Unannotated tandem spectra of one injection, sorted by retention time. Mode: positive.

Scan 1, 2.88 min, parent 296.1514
peak 89.0581 I=5
peak 133.0854 I=5
peak 141.0616 I=3
peak 154.0699 I=3
peak 193.0655 I=9
peak 194.0677 I=2
peak 197.0921 I=2
peak 198.0957 I=2
peak 219.0846 I=6
peak 237.0637 I=2
peak 251.1136 I=2
peak 255.0731 I=2
peak 263.1094 I=7
peak 272.1355 I=5
peak 273.1224 I=3
peak 281.0887 I=2
peak 294.1465 I=27
peak 296.1518 I=100

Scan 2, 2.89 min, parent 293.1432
peak 89.0585 I=2
peak 157.0836 I=17
peak 158.0869 I=3
peak 158.1191 I=2
peak 161.0635 I=2
peak 169.0965 I=1
peak 174.0749 I=2
peak 177.1113 I=2
peak 189.0421 I=2
peak 205.0889 I=2
peak 233.0669 I=5
peak 240.1131 I=3
peak 248.9418 I=1
peak 249.1117 I=3
peak 251.0792 I=4
peak 271.1330 I=6
peak 277.0956 I=5
peak 293.1428 I=100

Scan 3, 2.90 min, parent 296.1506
peak 102.1053 I=4
peak 115.0103 I=5
peak 133.0846 I=7
peak 161.1216 I=5
peak 167.0653 I=4
peak 192.9860 I=5
peak 202.1002 I=5
peak 219.0848 I=8
peak 220.0652 I=5
peak 225.8957 I=6
peak 237.0603 I=4
peak 251.9159 I=5
peak 263.1074 I=10
peak 277.8906 I=5
peak 280.9554 I=6
peak 294.1156 I=5
peak 294.1446 I=8
peak 296.1488 I=100

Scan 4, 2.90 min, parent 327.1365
peak 87.0284 I=23
peak 114.0580 I=21
peak 156.0542 I=21
peak 169.0383 I=29
peak 213.9995 I=30
peak 254.1373 I=46
peak 261.1335 I=22
peak 277.0900 I=22
peak 278.0987 I=22
peak 282.1184 I=23
peak 304.1344 I=100
peak 306.9071 I=24
peak 308.9145 I=71
peak 309.9160 I=23
peak 311.1062 I=25
peak 318.9449 I=29
peak 325.1550 I=23
peak 327.1360 I=27

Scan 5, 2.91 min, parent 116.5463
peak 105.0391 I=64
peak 114.0445 I=100
peak 115.0066 I=48

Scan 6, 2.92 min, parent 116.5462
peak 96.0336 I=16
peak 96.9729 I=14
peak 96.9942 I=10
peak 98.9753 I=12
peak 100.0240 I=18
peak 105.0390 I=100
peak 105.0741 I=3
peak 114.0447 I=65
peak 115.0074 I=23

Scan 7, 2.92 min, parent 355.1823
peak 133.0876 I=10
peak 157.0843 I=7
peak 173.0503 I=9
peak 204.0997 I=7
peak 207.0505 I=5
peak 219.0555 I=15
peak 227.0327 I=5
peak 237.0652 I=37
peak 238.0602 I=8
peak 253.1090 I=6
peak 290.8971 I=6
peak 307.1425 I=25
peak 308.9143 I=13
peak 319.6663 I=7
peak 337.8047 I=12
peak 352.6905 I=9
peak 353.1735 I=5
peak 355.1844 I=100

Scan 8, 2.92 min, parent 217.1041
peak 112.9926 I=3
peak 115.0507 I=2
peak 146.0615 I=2
peak 154.9393 I=2
peak 157.0845 I=2
peak 158.1344 I=1
peak 169.0290 I=3
peak 189.0452 I=1
peak 198.0163 I=2
peak 198.9660 I=3
peak 200.9216 I=2
peak 207.0493 I=2
peak 209.0670 I=5
peak 217.1056 I=100

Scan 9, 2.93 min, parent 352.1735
peak 133.0929 I=15
peak 207.0528 I=26
peak 209.0626 I=25
peak 219.0502 I=24
peak 233.0710 I=18
peak 237.0606 I=46
peak 255.0535 I=18
peak 255.1155 I=20
peak 256.0472 I=16
peak 273.0588 I=28
peak 277.0891 I=15
peak 307.1417 I=42
peak 318.1642 I=51
peak 326.6552 I=38
peak 327.1541 I=70
peak 330.1549 I=24
peak 350.1837 I=15
peak 352.1764 I=100

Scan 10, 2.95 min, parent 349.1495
peak 145.0159 I=2
peak 163.0252 I=2
peak 181.0399 I=2
peak 189.0431 I=5
peak 207.0538 I=11
peak 233.0693 I=13
peak 251.0793 I=16
peak 277.0949 I=13
peak 279.1038 I=2
peak 303.1149 I=3
peak 321.1241 I=6
peak 326.1468 I=100
peak 327.1457 I=6
peak 328.1490 I=2
peak 347.1350 I=5
peak 347.2078 I=3

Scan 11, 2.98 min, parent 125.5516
peak 78.9991 I=9
peak 84.9601 I=100
peak 87.0290 I=71
peak 88.9493 I=56
peak 96.0354 I=86
peak 97.0308 I=44
peak 105.0371 I=51
peak 106.9923 I=73
peak 114.0068 I=10
peak 115.0065 I=19
peak 116.9300 I=30
peak 120.9863 I=42

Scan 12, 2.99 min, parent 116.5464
peak 97.0011 I=39
peak 105.0144 I=28
peak 105.0366 I=41
peak 114.0217 I=47
peak 114.0447 I=100
peak 114.1213 I=10

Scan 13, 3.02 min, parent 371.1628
peak 189.0415 I=7
peak 207.0540 I=8
peak 233.0685 I=17
peak 251.0795 I=17
peak 277.0928 I=12
peak 279.0970 I=2
peak 303.1099 I=3
peak 315.1570 I=2
peak 321.1211 I=8
peak 326.1459 I=5
peak 337.1718 I=6
peak 337.6693 I=5
peak 338.1744 I=4
peak 348.1596 I=100
peak 348.6609 I=25
peak 349.1627 I=9
peak 365.1445 I=2
peak 371.1667 I=3

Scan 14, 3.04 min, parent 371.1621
peak 209.0699 I=19
peak 214.1074 I=24
peak 233.0677 I=59
peak 233.1359 I=22
peak 251.0766 I=51
peak 254.1344 I=20
peak 277.0956 I=44
peak 303.1559 I=19
peak 324.1836 I=19
peak 324.9104 I=26
peak 326.1488 I=23
peak 330.9443 I=20
peak 337.6679 I=25
peak 345.8904 I=20
peak 348.1612 I=100
peak 348.2495 I=20
peak 348.6652 I=88
peak 351.1865 I=19

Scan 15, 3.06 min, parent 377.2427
peak 89.0617 I=2
peak 102.0709 I=2
peak 124.9992 I=2
peak 163.0255 I=1
peak 177.1128 I=2
peak 179.0586 I=2
peak 193.0888 I=3
peak 219.1541 I=1
peak 236.1532 I=12
peak 236.8462 I=1
peak 237.1619 I=6
peak 238.1610 I=1
peak 288.8857 I=1
peak 333.9660 I=1
peak 358.8939 I=1
peak 359.0738 I=2
peak 375.2357 I=2
peak 377.2435 I=100

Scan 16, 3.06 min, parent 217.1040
peak 105.0350 I=3
peak 112.9904 I=3
peak 115.0012 I=3
peak 157.1101 I=4
peak 188.9957 I=5
peak 189.0547 I=5
peak 191.0626 I=5
peak 192.9866 I=3
peak 194.9539 I=2
peak 209.0684 I=4
peak 217.1046 I=100

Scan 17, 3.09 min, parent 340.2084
peak 80.0555 I=4
peak 87.0447 I=5
peak 89.0601 I=75
peak 90.0642 I=4
peak 102.0667 I=8
peak 107.0707 I=7
peak 124.0820 I=7
peak 131.0694 I=4
peak 133.0864 I=100
peak 146.0935 I=4
peak 155.0989 I=10
peak 177.1120 I=47
peak 199.1239 I=8
peak 221.1391 I=11
peak 239.1473 I=6
peak 265.1644 I=4
peak 283.1739 I=8
peak 327.2022 I=4

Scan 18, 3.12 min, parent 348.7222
peak 89.0634 I=100
peak 133.0845 I=66
peak 177.1107 I=85
peak 183.0168 I=49
peak 188.1084 I=60
peak 197.0069 I=52
peak 207.0515 I=81
peak 207.8817 I=53
peak 220.9424 I=56
peak 233.9030 I=53
peak 269.1096 I=76
peak 283.1765 I=74
peak 306.9836 I=49
peak 320.9432 I=66
peak 329.0165 I=49
peak 329.8805 I=63
peak 335.0872 I=54
peak 337.3835 I=52

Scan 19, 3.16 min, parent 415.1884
peak 189.0438 I=7
peak 207.0530 I=8
peak 225.0627 I=3
peak 233.0694 I=21
peak 251.0803 I=14
peak 277.0949 I=13
peak 321.1214 I=4
peak 326.1502 I=5
peak 348.1586 I=3
peak 370.1768 I=7
peak 381.2000 I=12
peak 381.6968 I=9
peak 382.2013 I=5
peak 384.2061 I=3
peak 392.1873 I=100
peak 392.6876 I=41
peak 393.1910 I=9
peak 394.1836 I=3

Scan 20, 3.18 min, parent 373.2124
peak 89.0585 I=100
peak 90.0639 I=14
peak 117.0886 I=13
peak 133.0845 I=93
peak 134.0903 I=20
peak 144.0816 I=16
peak 166.0910 I=47
peak 177.1127 I=25
peak 221.1350 I=16
peak 234.8637 I=13
peak 255.1138 I=14
peak 258.1325 I=13
peak 261.1249 I=17
peak 263.1553 I=14
peak 283.1772 I=17
peak 302.8879 I=14
peak 327.2112 I=20
peak 334.1365 I=15

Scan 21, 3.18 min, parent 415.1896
peak 89.0621 I=21
peak 133.0862 I=100
peak 175.0588 I=39
peak 177.1115 I=42
peak 193.0652 I=52
peak 219.0800 I=46
peak 239.1044 I=21
peak 257.1001 I=43
peak 263.1060 I=95
peak 341.8651 I=23
peak 351.1580 I=21
peak 395.1808 I=26
peak 396.2081 I=41
peak 396.7289 I=29
peak 397.2139 I=23
peak 403.2273 I=22
peak 407.2028 I=57
peak 407.7120 I=35

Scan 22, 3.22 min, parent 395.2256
peak 89.0600 I=80
peak 107.0707 I=5
peak 133.0865 I=100
peak 144.0773 I=20
peak 166.0907 I=38
peak 175.0973 I=7
peak 177.1116 I=57
peak 188.1035 I=31
peak 210.1155 I=19
peak 221.1374 I=16
peak 232.1284 I=11
peak 239.1500 I=7
peak 254.1446 I=5
peak 283.1749 I=19
peak 305.1568 I=5
peak 327.2021 I=8
peak 384.2365 I=6
peak 395.2246 I=22

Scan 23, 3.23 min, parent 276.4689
peak 119.0855 I=31
peak 157.0874 I=20
peak 198.9217 I=31
peak 212.9250 I=20
peak 221.9274 I=21
peak 225.9934 I=21
peak 234.9485 I=100
peak 235.9550 I=25
peak 237.0628 I=28
peak 242.9706 I=16
peak 251.0886 I=18
peak 252.9508 I=19
peak 252.9907 I=16
peak 256.8793 I=16
peak 257.9672 I=26
peak 259.9672 I=18
peak 262.1357 I=22
peak 267.9601 I=17

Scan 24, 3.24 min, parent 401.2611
peak 87.0448 I=52
peak 161.0643 I=52
peak 174.0763 I=52
peak 196.0880 I=51
peak 224.0610 I=49
peak 228.0675 I=51
peak 233.0701 I=100
peak 250.1681 I=57
peak 284.1400 I=61
peak 296.8002 I=50
peak 325.3488 I=57
peak 350.1775 I=53
peak 359.1803 I=65
peak 369.7869 I=56
peak 373.2132 I=50
peak 381.0759 I=56
peak 381.6995 I=54
peak 384.7298 I=50

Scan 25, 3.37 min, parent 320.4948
peak 89.0823 I=37
peak 133.1192 I=33
peak 174.1166 I=38
peak 183.1247 I=28
peak 189.0924 I=25
peak 196.1376 I=39
peak 207.1093 I=67
peak 218.1578 I=48
peak 225.1221 I=21
peak 227.1678 I=23
peak 233.1306 I=80
peak 240.1742 I=76
peak 251.1433 I=53
peak 262.1930 I=100
peak 277.1651 I=89
peak 278.1769 I=23
peak 284.2134 I=39
peak 306.2288 I=31

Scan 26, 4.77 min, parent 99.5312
peak 77.9999 I=12
peak 88.0234 I=100
peak 97.0275 I=25

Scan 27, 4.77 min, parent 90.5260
peak 79.0174 I=100
peak 88.0227 I=46

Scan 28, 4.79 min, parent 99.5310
peak 79.0008 I=19
peak 79.0175 I=71
peak 79.0633 I=8
peak 88.0232 I=68
peak 91.0294 I=14
peak 96.9838 I=16
peak 97.0074 I=10
peak 97.0289 I=100
peak 97.0690 I=15

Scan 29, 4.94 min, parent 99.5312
peak 88.0198 I=10
peak 97.0273 I=100

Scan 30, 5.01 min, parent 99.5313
peak 79.0190 I=53
peak 82.0246 I=27
peak 87.9706 I=11
peak 88.0244 I=100
peak 91.1102 I=8
peak 97.0253 I=61
peak 97.1081 I=12

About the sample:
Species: Homo sapiens
MS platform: maXis
Clinical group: healthy
Material: facial skin swab
Extract: ethanol-water 1:1
Method: C18 reverse phase, ESI positive, maXis
Study: Shiseido skin samples
